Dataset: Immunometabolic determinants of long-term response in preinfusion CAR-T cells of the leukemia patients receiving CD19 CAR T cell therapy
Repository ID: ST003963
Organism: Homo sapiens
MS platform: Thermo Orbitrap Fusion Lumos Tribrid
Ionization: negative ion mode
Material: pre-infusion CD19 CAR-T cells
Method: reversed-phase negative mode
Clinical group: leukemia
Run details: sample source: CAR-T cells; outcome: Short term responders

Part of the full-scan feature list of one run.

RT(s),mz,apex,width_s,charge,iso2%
424,185.0034,9.2e4,31,-,-
424,201.6824,1.3e5,6,-,-
424,116.9960,1.0e5,78,-,-
424,191.0137,5.1e4,65,-,-
426,202.0612,3.2e5,24,-,-
426,223.0003,2.9e5,25,1,-
426,808.3118,8.6e4,14,-,-
426,249.0229,7.7e4,3,-,-
426,168.9899,5.1e4,5,-,-
426,174.9992,1.5e5,4,-,-
426,179.0717,9.3e4,5,-,-
426,287.0327,6.5e4,76,-,-
427,202.0581,3.4e5,8,-,-
427,251.1270,6.0e4,3,-,-
429,233.0045,9.2e4,72,-,-
429,158.9790,6.5e4,93,-,-
430,202.0434,1.1e5,11,-,-
430,208.0612,3.9e5,3,1,-
431,218.9887,3.0e5,11,-,-
431,202.0500,1.7e5,7,-,-
431,197.0217,1.4e5,4,-,-
431,198.9840,9.5e4,12,-,-
431,234.9838,6.9e4,26,-,-
431,808.2848,5.5e4,7,-,-
432,220.9846,2.8e5,11,-,-
432,238.9951,2.8e5,12,-,-
432,260.9976,2.0e5,18,-,-
432,265.0106,1.2e5,66,-,-
432,287.2231,8.1e4,10,-,-
433,186.9993,1.6e5,36,-,-
433,202.0449,1.3e5,7,-,-
434,323.0140,3.2e5,68,1,-
434,166.0513,2.7e5,4,-,-
434,321.0174,1.9e5,84,-,-
434,194.9890,1.4e5,11,-,-
434,130.9928,1.2e5,7,-,-
434,255.0264,8.7e4,44,-,-
434,179.0127,5.2e4,49,-,-
434,268.9858,2.7e5,11,-,-
434,255.0066,1.8e5,45,-,-
434,202.0560,1.7e5,9,-,-
434,305.0233,1.7e5,85,-,-
434,202.0355,8.0e4,7,-,-
434,227.0132,6.1e4,64,-,-
435,201.6824,1.8e5,3,-,-
435,335.0339,6.9e4,60,-,-
435,241.0470,5.8e4,3,-,-
435,325.1451,6.9e4,3,-,-
437,197.0043,2.0e5,29,-,-
437,169.0087,6.4e4,36,-,-
437,228.9943,5.5e4,16,-,-
437,239.0131,4.8e4,10,-,-
438,146.9663,1.8e5,87,-,-
438,273.0170,1.8e5,94,-,-
438,202.9918,1.1e5,57,-,-
438,319.0391,9.8e4,46,-,-
438,315.0274,8.2e4,82,-,-
438,221.0822,7.3e4,5,-,-
439,173.1187,1.5e5,3,-,-
439,259.0199,5.3e4,35,-,-
440,211.0189,7.1e4,48,-,-
440,333.0177,1.6e5,90,-,-
440,217.0092,7.3e4,52,-,-
440,180.9900,7.2e4,7,-,-
441,303.0076,2.2e5,60,-,-
441,216.9900,1.4e5,33,-,-
441,183.1396,6.0e4,2,-,-
442,227.1292,1.7e5,3,-,-
442,248.9796,1.6e5,4,-,-
442,297.0474,1.5e5,3,-,-
442,808.3120,1.1e5,9,-,-
442,315.1818,6.8e4,4,-,-
442,129.0196,8.7e4,186,-,-
443,251.0929,2.6e5,4,-,-
443,178.9936,1.1e5,35,-,-
443,269.0224,1.1e5,41,-,-
443,237.0159,6.6e4,70,-,-
443,202.0310,6.0e4,5,-,-
443,202.1256,5.3e4,16,-,-
444,229.0096,3.0e5,20,-,-
444,249.0160,9.6e4,43,-,-
445,285.2075,1.3e5,11,-,-
445,325.1452,1.1e5,3,-,-
445,188.9980,9.3e4,90,-,-
445,162.9991,8.6e4,5,-,-
446,214.9940,3.1e5,25,-,-
446,201.6850,2.7e5,5,-,-
446,250.9952,1.4e5,92,-,-
446,239.0138,5.2e4,5,-,-
446,248.9606,6.4e4,60,-,-
447,304.0655,8.5e4,4,-,-
447,201.0731,5.7e4,5,-,-
447,265.1428,5.7e4,3,-,-
447,259.0008,2.8e5,25,-,-
447,154.9929,1.3e5,35,-,-
447,257.0038,1.3e5,44,-,-
447,219.0055,1.2e5,54,-,-
447,285.0168,1.2e5,62,-,-
447,174.9995,6.0e4,12,-,-
447,225.0148,4.9e4,7,-,-
448,283.0014,3.5e5,42,-,-
448,267.0067,2.5e5,42,-,-
448,236.9962,2.4e5,41,-,-
448,365.0241,1.7e5,75,-,-
448,271.0011,1.5e5,80,-,-
448,808.3119,1.2e5,2,-,-
448,284.9808,1.0e5,18,-,-
448,289.0286,7.9e4,29,-,-
448,187.1344,7.9e4,12,-,-
448,255.1606,5.6e4,2,-,-
448,283.1920,5.3e4,7,-,-
448,339.0082,3.2e5,75,1,-
448,202.4729,2.5e5,4,-,-
448,319.0017,2.2e5,100,-,-
448,337.0299,2.0e5,45,-,-
448,212.9979,1.4e5,36,-,-
448,297.0474,7.5e4,2,-,-
448,239.0137,5.4e4,2,-,-
449,211.0360,3.7e5,4,-,-
449,275.0130,9.4e4,56,-,-
450,199.0001,7.5e4,62,-,-
450,236.9797,2.8e5,4,-,-
450,234.9839,6.8e4,8,-,-
451,202.1120,1.2e5,11,-,-
451,258.9816,3.9e5,7,-,-
451,121.0446,1.2e5,233,-,-
451,207.0056,6.4e4,6,-,-
451,197.0219,6.3e4,3,-,-
451,490.9981,4.9e4,11,-,-
452,202.4758,2.3e5,5,-,-
452,235.0002,1.7e5,56,-,-
452,277.0104,1.2e5,44,-,-
452,251.0122,1.1e5,35,-,-
452,201.6859,3.0e5,6,-,-
452,351.0087,2.8e5,83,-,-
452,272.9975,2.8e5,31,-,-
452,262.9948,2.6e5,52,-,-
452,252.9911,2.1e5,48,-,-
452,288.9920,1.9e5,34,-,-
452,221.0038,8.7e4,93,-,-
452,128.9969,5.9e4,79,-,-
452,805.5809,5.2e4,11,-,-
453,202.0549,3.2e5,10,-,-
453,351.0456,9.8e4,31,-,-
453,379.0404,8.9e4,37,-,-
453,271.0193,7.8e4,48,-,-
453,321.0356,5.5e4,19,-,-
453,331.0395,5.5e4,30,-,-
453,326.9892,2.9e5,16,-,-
453,253.1449,2.0e5,3,-,-
453,226.9946,1.8e5,57,-,-
453,294.9828,1.7e5,7,-,-
453,209.1548,1.7e5,3,-,-
453,353.0245,1.6e5,58,-,-
453,808.3130,1.5e5,6,-,-
453,333.0549,5.6e4,22,-,-
454,230.9874,2.2e5,8,-,-
454,289.0099,1.8e5,46,-,-
454,117.0195,1.2e5,287,-,-
454,297.0171,1.1e5,49,-,-
454,339.2006,1.0e5,27,-,-
454,459.0479,7.9e4,54,-,-
455,287.0130,3.0e5,37,-,-
455,242.9872,2.5e5,29,-,-
455,316.9871,2.4e5,20,-,-
455,206.9874,9.2e4,90,-,-
455,367.0402,7.1e4,43,-,-
455,251.0962,2.2e5,5,-,-
455,515.0360,6.2e4,27,-,-
455,166.9933,6.0e4,88,-,-
456,318.9830,3.3e5,27,-,-
456,329.0235,9.5e4,47,-,-
456,347.0339,7.8e4,61,-,-
456,180.9903,5.4e4,10,-,-
456,388.9876,5.0e4,9,-,-
456,487.0426,4.9e4,30,-,-
456,369.0362,2.2e5,35,-,-
456,286.9766,1.5e5,5,-,-
456,309.0170,1.1e5,38,-,-
456,260.9798,1.1e5,33,-,-
456,301.0286,9.2e4,40,-,-
456,391.0405,7.4e4,30,-,-
456,322.9778,6.7e4,13,-,-
456,140.9963,6.1e4,28,-,-
456,501.0006,5.9e4,9,-,-
456,239.0139,5.3e4,5,-,-
457,280.9858,3.0e5,30,-,-
457,336.9932,2.6e5,31,-,-
457,315.0080,2.5e5,38,-,-
457,281.0031,2.3e5,44,-,-
457,296.9797,2.1e5,8,-,-
457,349.0299,1.1e5,38,-,-
457,323.0329,5.9e4,6,-,-
457,335.0143,2.6e5,46,-,-
457,248.9965,2.5e5,37,-,-
457,263.0122,1.4e5,57,-,-
457,202.0230,9.1e4,6,-,-
457,399.0462,6.2e4,35,-,-
458,342.9836,1.5e5,22,-,-
458,317.0235,1.2e5,48,-,-
